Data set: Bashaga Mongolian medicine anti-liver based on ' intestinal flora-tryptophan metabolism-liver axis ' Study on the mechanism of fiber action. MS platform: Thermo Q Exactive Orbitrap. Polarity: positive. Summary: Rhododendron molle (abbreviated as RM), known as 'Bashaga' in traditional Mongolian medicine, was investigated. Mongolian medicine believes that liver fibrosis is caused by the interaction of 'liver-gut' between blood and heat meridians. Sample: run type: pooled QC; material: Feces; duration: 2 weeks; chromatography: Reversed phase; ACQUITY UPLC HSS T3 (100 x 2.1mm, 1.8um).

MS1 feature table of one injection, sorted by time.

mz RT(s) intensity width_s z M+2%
285.3348 333 3.4e5 17 - -
529.3510 333 3.2e5 17 - -
154.0052 333 3.2e5 45 - -
151.0355 333 3.1e5 24 - -
409.2569 333 3.0e5 17 - -
167.9822 333 2.9e5 78 - -
213.9831 333 2.9e5 17 - -
225.0297 333 2.9e5 24 - -
302.1857 333 2.8e5 17 - -
291.1956 333 2.8e5 17 - -
407.2795 333 2.8e5 15 - -
274.2742 333 2.6e5 20 - -
531.3303 333 2.4e5 22 - -
442.3016 333 2.4e5 15 - -
429.3367 333 2.3e5 26 - -
500.3436 333 2.2e5 11 - -
105.0705 333 2.2e5 20 - -
364.2332 333 2.1e5 19 - -
487.3053 333 2.1e5 11 - -
367.2470 333 1.9e5 37 - -
349.2377 333 1.9e5 13 - -
201.2355 333 1.9e5 22 - -
360.3111 333 1.8e5 11 - -
412.2543 333 1.8e5 26 - -
329.2325 333 1.6e5 22 - -
336.2384 333 1.5e5 15 - -
137.9877 333 1.5e5 98 - -
395.2421 333 1.4e5 9 - -
214.2169 333 1.4e5 26 - -
296.1447 333 1.4e5 26 - -
351.3373 336 1.5e6 6 - -
470.3323 336 5.3e5 15 - -
399.2128 336 3.8e5 11 - -
487.3419 336 3.7e5 17 - -
464.3204 336 3.4e5 22 - -
483.3103 336 3.3e5 9 - -
485.3256 336 2.8e5 17 - -
244.6382 336 2.1e5 11 - -
414.3000 336 1.8e5 9 - -
465.3230 336 1.8e5 17 - -
451.3207 336 1.7e5 13 - -
287.2008 336 1.6e5 48 - -
447.3104 336 1.6e5 30 - -
360.2276 336 1.6e5 22 - -
208.0397 336 1.5e5 26 - -
263.1644 336 1.4e5 17 - -
396.3111 338 1.0e6 7 - -
333.2057 338 2.8e5 15 - -
432.3210 338 1.7e5 19 - -
356.2797 340 2.0e6 7 - -
284.3314 340 1.9e6 17 - -
337.2522 340 8.6e5 11 - -
369.3477 340 6.8e5 9 - -
415.2116 340 6.6e5 9 - -
261.2216 340 4.9e5 7 - -
469.3316 340 3.7e5 17 - -
172.1698 340 3.0e5 17 - -
316.3213 340 2.9e5 15 - -
486.2308 340 2.6e5 13 - -
383.3283 340 2.5e5 11 - -
437.3053 340 2.5e5 24 - -
513.3194 340 2.1e5 15 - -
382.2438 342 1.3e6 13 1 -
572.3644 342 1.2e6 15 1 -
102.5361 342 5.6e5 74 - -
332.3162 342 4.0e5 9 - -
387.1994 342 3.8e5 11 - -
111.5413 342 2.9e5 45 - -
240.2687 342 2.7e5 15 - -
179.1433 342 2.5e5 15 - -
329.2475 342 2.1e5 9 - -
555.3377 342 1.7e5 11 - -
508.3850 342 1.6e5 9 - -
155.1068 342 1.4e5 30 - -
130.1640 342 1.4e5 54 - -
484.2758 344 2.4e6 9 - -
281.2477 344 2.1e6 15 1 -
339.2511 344 1.9e6 15 1 -
467.2774 344 1.6e6 20 1 -
284.2949 344 1.0e6 9 - -
330.2641 344 9.6e5 11 - -
449.2665 344 9.2e5 20 1 -
406.3432 344 8.7e5 6 1 -
245.2265 344 8.6e5 15 1 -
385.2377 344 8.3e5 9 - -
317.2688 344 7.5e5 15 1 -
272.2950 344 6.5e5 13 - -
335.2195 344 6.5e5 17 - -
367.2999 344 4.7e5 9 - -
307.2634 344 4.4e5 13 - -
577.3193 344 4.0e5 15 - -
507.2700 344 3.7e5 22 - -
397.3111 344 3.4e5 35 - -
112.5201 344 3.2e5 24 - -
311.2582 344 3.0e5 15 - -
369.2620 344 2.8e5 15 - -
540.2658 344 2.6e5 11 - -
248.1490 344 2.5e5 20 - -
486.2923 344 2.5e5 20 - -
211.1695 344 2.2e5 11 - -
